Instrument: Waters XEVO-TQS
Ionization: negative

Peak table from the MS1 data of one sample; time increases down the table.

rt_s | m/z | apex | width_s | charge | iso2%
112 | 230.696 | 2.5e6 | 80 | - | -
112 | 218.850 | 2.5e6 | 22 | - | -
112 | 135.282 | 2.5e6 | 57 | - | -
112 | 147.258 | 2.2e6 | 45 | - | -
112 | 188.049 | 1.3e6 | 20 | - | -
114 | 232.745 | 6.7e6 | 27 | - | -
114 | 232.681 | 5.2e6 | 75 | - | -
114 | 232.874 | 4.4e6 | 51 | - | -
114 | 204.058 | 3.7e6 | 20 | - | -
114 | 236.908 | 2.6e6 | 29 | - | -
114 | 231.145 | 2.2e6 | 55 | - | -
114 | 236.844 | 2.1e6 | 51 | - | -
114 | 237.036 | 2.1e6 | 73 | - | -
114 | 161.602 | 1.8e6 | 47 | - | -
114 | 338.909 | 1.7e6 | 20 | - | -
114 | 117.095 | 1.6e6 | 33 | - | -
114 | 155.198 | 1.5e6 | 39 | - | -
114 | 297.034 | 1.4e6 | 45 | - | -
116 | 232.938 | 4.7e6 | 41 | - | -
116 | 234.602 | 4.3e6 | 35 | - | -
116 | 233.130 | 3.9e6 | 43 | - | -
116 | 134.642 | 3.6e6 | 31 | - | -
116 | 234.666 | 3.4e6 | 49 | - | -
116 | 212.703 | 3.1e6 | 16 | - | -
116 | 205.403 | 2.9e6 | 90 | - | -
116 | 339.101 | 2.5e6 | 20 | - | -
116 | 137.204 | 2.2e6 | 37 | - | -
116 | 207.324 | 2.1e6 | 31 | - | -
116 | 213.151 | 2.0e6 | 10 | - | -
116 | 212.959 | 1.9e6 | 57 | - | -
116 | 204.250 | 1.9e6 | 29 | - | -
116 | 213.087 | 1.9e6 | 24 | - | -
116 | 208.028 | 1.7e6 | 49 | - | -
116 | 283.523 | 1.6e6 | 22 | - | -
118 | 134.706 | 4.4e6 | 57 | - | -
118 | 135.090 | 3.9e6 | 10 | - | -
118 | 159.809 | 3.2e6 | 41 | - | -
118 | 234.410 | 3.0e6 | 47 | - | -
118 | 160.001 | 3.0e6 | 33 | - | -
118 | 136.947 | 2.9e6 | 51 | - | -
118 | 231.017 | 2.8e6 | 53 | - | -
118 | 234.282 | 2.7e6 | 47 | - | -
118 | 160.129 | 2.5e6 | 29 | - | -
118 | 159.489 | 2.5e6 | 27 | - | -
118 | 283.267 | 2.4e6 | 16 | - | -
118 | 339.549 | 2.3e6 | 14 | - | -
118 | 207.900 | 2.1e6 | 41 | - | -
118 | 313.681 | 1.8e6 | 37 | - | -
118 | 282.819 | 1.7e6 | 16 | - | -
118 | 97.114 | 1.7e6 | 10 | - | -
118 | 235.243 | 1.7e6 | 33 | - | -
118 | 160.193 | 1.6e6 | 27 | - | -
118 | 235.307 | 1.5e6 | 55 | - | -
118 | 219.234 | 1.5e6 | 14 | - | -
118 | 254.709 | 1.3e6 | 29 | - | -
120 | 205.659 | 4.3e6 | 35 | - | -
120 | 203.802 | 3.5e6 | 80 | - | -
120 | 132.465 | 3.1e6 | 24 | - | -
120 | 230.568 | 2.7e6 | 57 | - | -
120 | 232.297 | 2.6e6 | 57 | - | -
120 | 283.331 | 2.4e6 | 128 | - | -
120 | 208.092 | 2.4e6 | 27 | - | -
120 | 147.130 | 2.2e6 | 8 | - | -
120 | 230.824 | 2.2e6 | 39 | - | -
120 | 236.267 | 2.0e6 | 27 | - | -
120 | 207.772 | 1.8e6 | 27 | - | -
120 | 159.425 | 1.5e6 | 51 | - | -
122 | 135.154 | 3.6e6 | 51 | - | -
122 | 230.888 | 3.5e6 | 29 | - | -
122 | 133.169 | 3.1e6 | 59 | - | -
122 | 132.401 | 2.7e6 | 35 | - | -
122 | 283.395 | 2.6e6 | 8 | - | -
122 | 134.386 | 2.6e6 | 20 | - | -
122 | 159.745 | 2.5e6 | 82 | - | -
122 | 161.794 | 2.0e6 | 53 | - | -
122 | 234.218 | 1.8e6 | 8 | - | -
122 | 334.747 | 1.8e6 | 37 | - | -
122 | 154.558 | 1.4e6 | 18 | - | -
124 | 207.004 | 4.4e6 | 16 | - | -
124 | 234.795 | 4.1e6 | 47 | - | -
124 | 311.120 | 3.7e6 | 18 | - | -
124 | 134.578 | 3.6e6 | 29 | - | -
124 | 206.940 | 3.5e6 | 18 | - | -
124 | 206.876 | 3.5e6 | 20 | - | -
124 | 206.748 | 3.5e6 | 16 | - | -
124 | 207.068 | 3.3e6 | 20 | - | -
124 | 206.812 | 3.2e6 | 20 | - | -
124 | 207.196 | 3.0e6 | 10 | - | -
124 | 206.619 | 2.9e6 | 22 | - | -
124 | 169.222 | 2.7e6 | 61 | - | -
124 | 204.186 | 2.7e6 | 45 | - | -
124 | 230.953 | 2.4e6 | 88 | - | -
124 | 207.132 | 2.4e6 | 27 | - | -
124 | 136.499 | 2.4e6 | 24 | - | -
124 | 207.260 | 2.4e6 | 20 | - | -
124 | 172.424 | 2.0e6 | 67 | - | -
124 | 161.858 | 2.0e6 | 69 | - | -
124 | 206.363 | 1.8e6 | 18 | - | -
124 | 236.651 | 1.8e6 | 49 | - | -
124 | 218.722 | 1.6e6 | 18 | - | -
124 | 208.220 | 1.4e6 | 14 | - | -
126 | 134.770 | 5.7e6 | 12 | - | -
126 | 205.915 | 4.6e6 | 20 | - | -
126 | 134.898 | 4.4e6 | 31 | - | -
126 | 205.979 | 4.1e6 | 51 | - | -
126 | 205.723 | 4.0e6 | 69 | - | -
126 | 135.218 | 3.7e6 | 16 | - | -
126 | 324.823 | 3.2e6 | 49 | - | -
126 | 235.179 | 2.7e6 | 63 | - | -
126 | 154.942 | 2.7e6 | 16 | - | -
126 | 207.388 | 2.7e6 | 22 | - | -
126 | 161.666 | 2.5e6 | 39 | - | -
126 | 207.708 | 2.3e6 | 57 | - | -
126 | 154.750 | 2.1e6 | 110 | - | -
126 | 136.819 | 2.0e6 | 47 | - | -
126 | 123.883 | 2.0e6 | 16 | - | -
126 | 134.322 | 2.0e6 | 18 | - | -
126 | 282.883 | 1.9e6 | 80 | - | -
126 | 297.290 | 1.6e6 | 18 | - | -
126 | 314.066 | 1.5e6 | 20 | - | -
128 | 234.346 | 4.0e6 | 63 | - | -
128 | 234.731 | 3.9e6 | 84 | - | -
128 | 132.785 | 3.4e6 | 53 | - | -
128 | 236.780 | 2.3e6 | 41 | - | -
128 | 154.814 | 2.3e6 | 39 | - | -
128 | 230.376 | 2.2e6 | 49 | - | -
128 | 207.516 | 1.9e6 | 12 | - | -
128 | 132.337 | 1.7e6 | 22 | - | -
128 | 169.415 | 1.6e6 | 12 | - | -
128 | 297.674 | 1.5e6 | 10 | - | -
128 | 189.714 | 1.5e6 | 16 | - | -
128 | 235.627 | 1.2e6 | 22 | - | -
131 | 233.002 | 4.8e6 | 43 | - | -
131 | 173.257 | 4.6e6 | 31 | - | -
131 | 234.859 | 3.6e6 | 63 | - | -
131 | 325.463 | 3.4e6 | 61 | - | -
131 | 235.243 | 3.2e6 | 16 | - | -
131 | 205.595 | 3.1e6 | 80 | - | -
131 | 294.664 | 3.1e6 | 22 | - | -
131 | 206.299 | 2.1e6 | 53 | - | -
131 | 223.845 | 1.9e6 | 33 | - | -
131 | 233.322 | 1.7e6 | 71 | - | -
133 | 310.800 | 3.8e6 | 45 | - | -
133 | 203.546 | 2.7e6 | 35 | - | -
133 | 146.681 | 2.3e6 | 12 | - | -
133 | 296.841 | 2.3e6 | 51 | - | -
133 | 311.568 | 2.1e6 | 37 | - | -
133 | 335.131 | 1.7e6 | 18 | - | -
133 | 235.371 | 1.4e6 | 27 | - | -
135 | 234.987 | 4.3e6 | 31 | - | -
135 | 235.051 | 4.0e6 | 27 | - | -
135 | 236.972 | 2.2e6 | 77 | - | -
135 | 154.878 | 1.9e6 | 75 | - | -
135 | 282.947 | 1.8e6 | 12 | - | -
135 | 162.050 | 1.8e6 | 31 | - | -
135 | 187.601 | 1.5e6 | 31 | - | -
135 | 325.847 | 1.4e6 | 10 | - | -
137 | 206.171 | 4.9e6 | 24 | - | -
137 | 232.617 | 4.3e6 | 57 | - | -
137 | 325.527 | 3.4e6 | 14 | - | -
137 | 296.777 | 2.6e6 | 45 | - | -
137 | 325.719 | 2.6e6 | 24 | - | -
137 | 231.081 | 2.5e6 | 61 | - | -
139 | 513.891 | 6.1e6 | 10 | - | -
139 | 232.809 | 4.9e6 | 45 | - | -
139 | 233.066 | 4.6e6 | 12 | - | -
139 | 514.147 | 4.0e6 | 8 | - | -
139 | 514.275 | 3.7e6 | 14 | - | -
139 | 188.113 | 2.4e6 | 24 | - | -
139 | 292.615 | 2.0e6 | 20 | - | -
139 | 282.819 | 1.7e6 | 14 | - | -
139 | 219.490 | 1.3e6 | 29 | - | -
141 | 514.211 | 5.2e6 | 12 | - | -
141 | 134.834 | 5.1e6 | 51 | - | -
141 | 514.723 | 4.2e6 | 10 | - | -
141 | 514.083 | 4.1e6 | 10 | - | -
141 | 135.026 | 3.8e6 | 63 | - | -
141 | 235.115 | 3.8e6 | 35 | - | -
141 | 514.787 | 3.0e6 | 14 | - | -
141 | 172.488 | 3.0e6 | 69 | - | -
141 | 514.531 | 2.9e6 | 16 | - | -
141 | 203.674 | 2.8e6 | 67 | - | -
141 | 513.827 | 2.7e6 | 14 | - | -
141 | 294.921 | 2.3e6 | 10 | - | -
141 | 218.786 | 2.1e6 | 108 | - | -
141 | 295.369 | 2.0e6 | 39 | - | -
141 | 230.504 | 1.9e6 | 16 | - | -
141 | 161.602 | 1.7e6 | 24 | - | -
141 | 326.231 | 1.2e6 | 16 | - | -
143 | 134.962 | 3.8e6 | 61 | - | -
143 | 206.043 | 3.6e6 | 41 | - | -
143 | 204.122 | 3.1e6 | 51 | - | -
143 | 296.649 | 2.2e6 | 18 | - | -
143 | 295.049 | 2.1e6 | 16 | - | -
143 | 294.857 | 2.0e6 | 18 | - | -
143 | 315.666 | 1.8e6 | 16 | - | -
143 | 146.489 | 1.7e6 | 27 | - | -
143 | 160.193 | 1.5e6 | 18 | - | -
145 | 236.716 | 3.8e6 | 14 | - | -
145 | 203.866 | 3.5e6 | 49 | - | -
145 | 206.235 | 3.2e6 | 33 | - | -
145 | 205.531 | 2.8e6 | 51 | - | -
145 | 203.418 | 2.4e6 | 71 | - | -
145 | 334.683 | 2.3e6 | 51 | - | -
145 | 159.617 | 2.0e6 | 14 | - | -
145 | 231.209 | 1.8e6 | 20 | - | -
145 | 159.489 | 1.7e6 | 20 | - | -
145 | 94.425 | 1.7e6 | 20 | - | -
145 | 296.585 | 1.7e6 | 31 | - | -
145 | 219.362 | 1.5e6 | 14 | - | -
147 | 205.851 | 4.7e6 | 27 | - | -
147 | 203.610 | 3.2e6 | 31 | - | -
147 | 206.107 | 2.9e6 | 82 | - | -
147 | 205.339 | 2.5e6 | 53 | - | -
147 | 159.937 | 2.5e6 | 47 | - | -
147 | 219.170 | 2.3e6 | 14 | - | -
147 | 313.553 | 2.2e6 | 39 | - | -
147 | 207.836 | 2.1e6 | 73 | - | -
147 | 136.691 | 1.5e6 | 14 | - | -
147 | 297.482 | 1.5e6 | 41 | - | -
149 | 146.873 | 3.0e6 | 53 | - | -
149 | 207.644 | 2.4e6 | 57 | - | -
149 | 154.622 | 2.0e6 | 39 | - | -
149 | 314.194 | 2.0e6 | 18 | - | -
149 | 224.101 | 1.9e6 | 16 | - | -
149 | 255.285 | 1.8e6 | 22 | - | -
149 | 283.523 | 1.6e6 | 29 | - | -
151 | 205.787 | 4.1e6 | 69 | - | -
151 | 311.504 | 2.1e6 | 49 | - | -
151 | 218.722 | 2.1e6 | 20 | - | -
151 | 230.440 | 2.0e6 | 8 | - | -
151 | 339.101 | 2.0e6 | 33 | - | -
151 | 136.883 | 1.9e6 | 20 | - | -
151 | 172.424 | 1.8e6 | 16 | - | -
151 | 339.229 | 1.5e6 | 39 | - | -
151 | 338.717 | 1.4e6 | 27 | - | -
153 | 203.930 | 3.9e6 | 35 | - | -
153 | 203.994 | 3.6e6 | 18 | - | -
153 | 168.646 | 2.9e6 | 73 | - | -
153 | 159.873 | 2.4e6 | 92 | - | -
153 | 159.681 | 2.1e6 | 27 | - | -
153 | 236.523 | 1.9e6 | 14 | - | -
153 | 207.964 | 1.9e6 | 39 | - | -
153 | 297.674 | 1.7e6 | 18 | - | -
153 | 338.909 | 1.7e6 | 14 | - | -
153 | 133.233 | 1.7e6 | 24 | - | -
153 | 254.965 | 1.5e6 | 24 | - | -
153 | 207.388 | 1.4e6 | 16 | - | -
153 | 297.546 | 1.3e6 | 18 | - | -
155 | 146.745 | 2.9e6 | 20 | - | -
155 | 296.906 | 2.3e6 | 57 | - | -
155 | 335.003 | 2.0e6 | 20 | - | -
155 | 294.985 | 1.9e6 | 35 | - | -
157 | 314.002 | 2.1e6 | 22 | - | -
157 | 338.845 | 1.7e6 | 27 | - | -
157 | 215.008 | 1.7e6 | 24 | - | -
159 | 95.129 | 6.1e6 | 29 | - | -
159 | 173.065 | 4.6e6 | 33 | - | -
159 | 325.015 | 4.0e6 | 18 | - | -
159 | 325.591 | 2.5e6 | 10 | - | -
159 | 136.563 | 2.2e6 | 98 | - | -
159 | 135.346 | 2.1e6 | 47 | - | -
159 | 169.287 | 1.9e6 | 80 | - | -
159 | 206.940 | 1.3e6 | 14 | - | -
159 | 213.215 | 1.1e6 | 12 | - | -
161 | 297.354 | 2.1e6 | 49 | - | -
161 | 313.874 | 1.9e6 | 31 | - | -
161 | 219.234 | 1.9e6 | 33 | - | -
161 | 223.973 | 1.9e6 | 49 | - | -
161 | 123.947 | 1.6e6 | 29 | - | -
161 | 297.290 | 1.6e6 | 24 | - | -
161 | 212.767 | 1.6e6 | 16 | - | -
161 | 194.837 | 1.5e6 | 12 | - | -
163 | 321.173 | 4.7e6 | 20 | - | -
163 | 320.853 | 4.6e6 | 10 | - | -
163 | 321.493 | 3.3e6 | 16 | - | -
163 | 320.661 | 2.3e6 | 24 | - | -
163 | 314.130 | 2.0e6 | 33 | - | -
163 | 294.600 | 1.8e6 | 14 | - | -
163 | 155.198 | 1.7e6 | 24 | - | -
165 | 320.725 | 5.3e6 | 8 | - | -
165 | 320.981 | 4.6e6 | 6 | - | -
165 | 172.873 | 4.4e6 | 226 | - | -
165 | 320.789 | 4.4e6 | 8 | - | -
165 | 321.429 | 4.3e6 | 8 | - | -
165 | 321.237 | 3.7e6 | 16 | - | -
165 | 203.482 | 3.2e6 | 37 | - | -
165 | 94.489 | 3.1e6 | 33 | - | -
165 | 321.301 | 3.0e6 | 16 | - | -
165 | 137.075 | 1.9e6 | 8 | - | -
165 | 283.267 | 1.8e6 | 35 | - | -
165 | 136.755 | 1.6e6 | 22 | - | -
165 | 208.092 | 1.5e6 | 24 | - | -
167 | 94.937 | 5.0e6 | 59 | - | -
167 | 212.895 | 1.7e6 | 29 | - | -
167 | 339.165 | 1.5e6 | 20 | - | -
169 | 311.376 | 2.3e6 | 24 | - | -
169 | 212.703 | 2.0e6 | 27 | - | -
169 | 219.490 | 1.7e6 | 27 | - | -
169 | 125.869 | 1.6e6 | 16 | - | -
169 | 296.585 | 9.8e5 | 16 | - | -
171 | 136.499 | 2.6e6 | 61 | - | -
171 | 147.194 | 2.6e6 | 94 | - | -
171 | 311.504 | 2.3e6 | 35 | - | -
171 | 293.128 | 1.9e6 | 8 | - | -
171 | 334.747 | 1.9e6 | 29 | - | -
171 | 123.755 | 1.6e6 | 20 | - | -
171 | 313.938 | 1.4e6 | 10 | - | -
171 | 311.632 | 1.2e6 | 12 | - | -
173 | 233.258 | 2.5e6 | 49 | - | -
173 | 335.067 | 2.3e6 | 29 | - | -
173 | 218.850 | 2.2e6 | 43 | - | -
173 | 213.151 | 1.7e6 | 18 | - | -
173 | 296.841 | 1.7e6 | 22 | - | -
173 | 235.243 | 1.6e6 | 35 | - | -
173 | 125.933 | 1.4e6 | 12 | - | -
175 | 324.887 | 3.5e6 | 35 | - | -
175 | 297.162 | 2.3e6 | 73 | - | -
175 | 283.523 | 1.9e6 | 41 | - | -
175 | 293.064 | 1.7e6 | 20 | - | -
175 | 154.686 | 1.7e6 | 12 | - | -
177 | 136.179 | 1.4e7 | 35 | - | -
177 | 136.307 | 1.0e7 | 18 | - | -
177 | 60.866 | 1.0e7 | 22 | - | -
177 | 136.243 | 9.8e6 | 45 | - | -
177 | 94.809 | 8.1e6 | 51 | - | -
177 | 136.371 | 7.5e6 | 14 | - | -
177 | 94.681 | 6.2e6 | 29 | - | -
177 | 94.745 | 6.1e6 | 35 | - | -
177 | 94.617 | 5.4e6 | 22 | - | -
177 | 95.193 | 5.4e6 | 18 | - | -
177 | 61.379 | 5.1e6 | 16 | - | -
177 | 136.435 | 4.9e6 | 29 | - | -
177 | 173.193 | 4.1e6 | 120 | - | -
177 | 205.467 | 3.7e6 | 16 | - | -
177 | 155.262 | 2.7e6 | 10 | - | -
177 | 207.900 | 2.4e6 | 18 | - | -
177 | 94.425 | 2.2e6 | 10 | - | -
177 | 313.745 | 2.1e6 | 18 | - | -
177 | 155.070 | 2.1e6 | 92 | - | -
177 | 283.011 | 2.0e6 | 57 | - | -
177 | 240.942 | 1.9e6 | 18 | - | -
177 | 514.851 | 1.6e6 | 16 | - | -
177 | 160.001 | 1.5e6 | 33 | - | -
177 | 335.195 | 1.4e6 | 16 | - | -
177 | 62.403 | 1.3e6 | 12 | - | -
177 | 159.617 | 1.3e6 | 27 | - | -
179 | 61.891 | 1.1e7 | 29 | - | -
179 | 60.930 | 9.2e6 | 20 | - | -
179 | 61.122 | 6.6e6 | 18 | - | -
179 | 61.058 | 6.1e6 | 51 | - | -
179 | 61.315 | 6.0e6 | 43 | - | -
179 | 61.251 | 6.0e6 | 20 | - | -
179 | 173.129 | 5.1e6 | 55 | - | -
179 | 172.424 | 2.8e6 | 22 | - | -
179 | 136.627 | 2.7e6 | 18 | - | -
179 | 146.489 | 2.6e6 | 27 | - | -
179 | 325.655 | 2.5e6 | 33 | - | -
179 | 132.401 | 2.4e6 | 49 | - | -
179 | 137.204 | 2.3e6 | 24 | - | -
179 | 155.134 | 2.1e6 | 108 | - | -
179 | 137.011 | 2.1e6 | 35 | - | -
179 | 135.346 | 1.9e6 | 22 | - | -
179 | 313.489 | 1.8e6 | 16 | - | -
179 | 194.773 | 1.7e6 | 27 | - | -
179 | 212.831 | 1.5e6 | 14 | - | -
179 | 294.536 | 1.4e6 | 27 | - | -
179 | 147.386 | 1.3e6 | 14 | - | -
179 | 134.322 | 1.3e6 | 16 | - | -
181 | 62.275 | 9.1e6 | 14 | - | -
181 | 60.994 | 7.7e6 | 67 | - | -
181 | 60.610 | 6.9e6 | 55 | - | -
181 | 95.321 | 3.6e6 | 31 | - | -
181 | 95.385 | 3.4e6 | 10 | - | -
181 | 154.942 | 2.3e6 | 14 | - | -
181 | 154.750 | 2.3e6 | 16 | - | -
181 | 155.006 | 2.1e6 | 57 | - | -
181 | 313.617 | 2.0e6 | 29 | - | -
181 | 219.362 | 1.8e6 | 20 | - | -
181 | 154.558 | 1.7e6 | 12 | - | -
181 | 147.322 | 1.5e6 | 12 | - | -
181 | 255.349 | 1.5e6 | 18 | - | -
184 | 60.738 | 8.2e6 | 27 | - | -
184 | 60.674 | 8.0e6 | 12 | - | -
184 | 95.257 | 5.3e6 | 18 | - | -
184 | 172.809 | 4.7e6 | 43 | - | -
184 | 60.546 | 4.7e6 | 16 | - | -
184 | 60.482 | 3.8e6 | 14 | - | -
184 | 147.065 | 3.5e6 | 20 | - | -
184 | 137.139 | 3.1e6 | 10 | - | -
184 | 60.418 | 2.5e6 | 10 | - | -
184 | 212.959 | 2.2e6 | 27 | - | -
184 | 283.203 | 1.9e6 | 43 | - | -
184 | 206.748 | 1.6e6 | 22 | - | -
184 | 338.909 | 1.4e6 | 35 | - | -
184 | 203.354 | 1.3e6 | 37 | - | -
186 | 135.667 | 1.1e7 | 24 | - | -
186 | 60.802 | 8.2e6 | 18 | - | -
186 | 61.186 | 8.1e6 | 29 | - | -
186 | 172.745 | 4.7e6 | 47 | - | -
